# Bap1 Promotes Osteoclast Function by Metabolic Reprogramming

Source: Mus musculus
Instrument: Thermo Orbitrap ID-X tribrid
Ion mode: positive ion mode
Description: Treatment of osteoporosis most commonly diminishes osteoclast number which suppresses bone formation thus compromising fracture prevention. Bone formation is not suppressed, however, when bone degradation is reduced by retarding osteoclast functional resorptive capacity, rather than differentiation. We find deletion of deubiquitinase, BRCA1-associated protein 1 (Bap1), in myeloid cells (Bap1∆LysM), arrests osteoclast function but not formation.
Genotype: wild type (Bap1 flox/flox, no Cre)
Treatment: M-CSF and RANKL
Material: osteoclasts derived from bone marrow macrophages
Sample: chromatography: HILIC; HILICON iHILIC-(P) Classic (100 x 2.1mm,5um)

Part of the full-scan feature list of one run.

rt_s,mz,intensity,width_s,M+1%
10,138.091,2.6e5,40,6
12,212.095,5.5e5,8,-
18,92.037,8.7e5,30,5
22,144.982,4.0e5,8,-
46,92.037,8.3e5,15,-
50,884.543,1.0e6,8,56
50,886.558,9.8e5,8,50
50,492.324,8.4e5,7,30
50,766.559,4.6e5,8,46
50,860.543,4.4e5,8,57
50,862.558,3.7e5,8,50
50,814.559,3.6e5,10,53
50,792.575,3.1e5,8,48
51,838.559,2.0e6,10,49
51,330.246,1.2e6,7,20
51,836.543,1.1e6,8,52
51,356.262,5.8e5,8,20
51,358.277,5.6e5,7,18
51,812.544,5.0e5,10,51
51,790.559,2.6e5,10,43
53,904.590,1.0e6,8,56
53,392.254,7.0e5,7,19
53,902.575,5.8e5,8,55
55,344.254,2.5e6,7,20
55,358.270,1.9e6,7,19
55,331.205,1.4e6,7,-
55,362.211,1.0e6,8,-
55,378.239,1.0e6,7,21
55,376.226,8.1e5,7,15
55,718.413,8.0e5,8,45
55,367.132,7.3e5,7,19
55,396.195,5.5e5,7,-
55,453.369,3.3e5,8,-
56,279.170,1.6e6,8,16
56,415.292,6.9e5,8,19
56,305.153,6.6e5,7,-
56,486.329,6.6e5,8,-
56,330.239,6.4e5,7,-
56,441.307,5.3e5,8,-
56,309.127,4.7e5,7,-
56,339.137,4.6e5,7,-
56,455.323,4.4e5,8,-
56,475.292,3.9e5,7,-
56,445.302,3.5e5,7,-
56,408.249,3.5e5,8,-
56,348.195,3.1e5,7,-
56,498.329,3.1e5,8,23
56,512.344,2.9e5,8,28
56,435.260,2.6e5,8,-
58,245.186,4.6e6,7,13
58,789.451,3.6e6,8,44
58,323.110,2.1e6,7,-
58,316.223,1.9e6,10,15
58,346.234,1.1e6,8,-
58,449.243,6.8e5,8,-
58,526.314,4.7e5,5,-
58,538.360,4.6e5,7,-
58,297.127,4.6e5,7,-
58,401.276,3.7e5,12,-
58,336.192,3.6e5,13,26
58,380.218,2.8e5,12,-
58,431.286,2.7e5,7,-
60,226.180,1.8e6,8,-
60,263.142,1.7e6,7,-
60,366.202,1.0e6,8,24
60,265.155,9.4e5,8,-
60,244.191,9.0e5,8,-
60,350.207,8.1e5,10,-
60,387.260,6.8e5,10,22
60,334.180,5.6e5,8,-
60,484.313,5.1e5,12,-
60,472.313,4.8e5,8,22
60,394.234,4.7e5,8,-
60,394.180,3.6e5,8,-
60,213.160,3.1e5,13,-
60,417.271,3.1e5,10,-
61,419.229,1.1e7,8,22
61,750.543,4.2e6,7,45
61,231.170,4.1e6,7,9
61,724.528,3.5e6,7,40
61,663.454,2.8e6,5,36
61,332.218,2.6e6,7,11
61,564.429,2.3e6,5,-
61,288.192,2.1e6,7,16
61,342.239,1.8e6,8,22
61,748.528,1.8e6,7,41
61,768.554,1.8e6,7,47
61,766.538,1.7e6,7,57
61,776.559,1.5e6,7,47
61,792.553,1.5e6,7,49
61,790.538,1.5e6,7,39
61,794.569,1.1e6,10,50
61,774.543,1.1e6,7,54
61,764.523,1.0e6,7,-
61,540.339,9.3e5,7,17
61,399.260,7.4e5,8,14
61,413.276,7.3e5,10,19
61,407.229,6.9e5,8,33
61,913.535,6.6e5,8,41
61,740.523,6.6e5,7,-
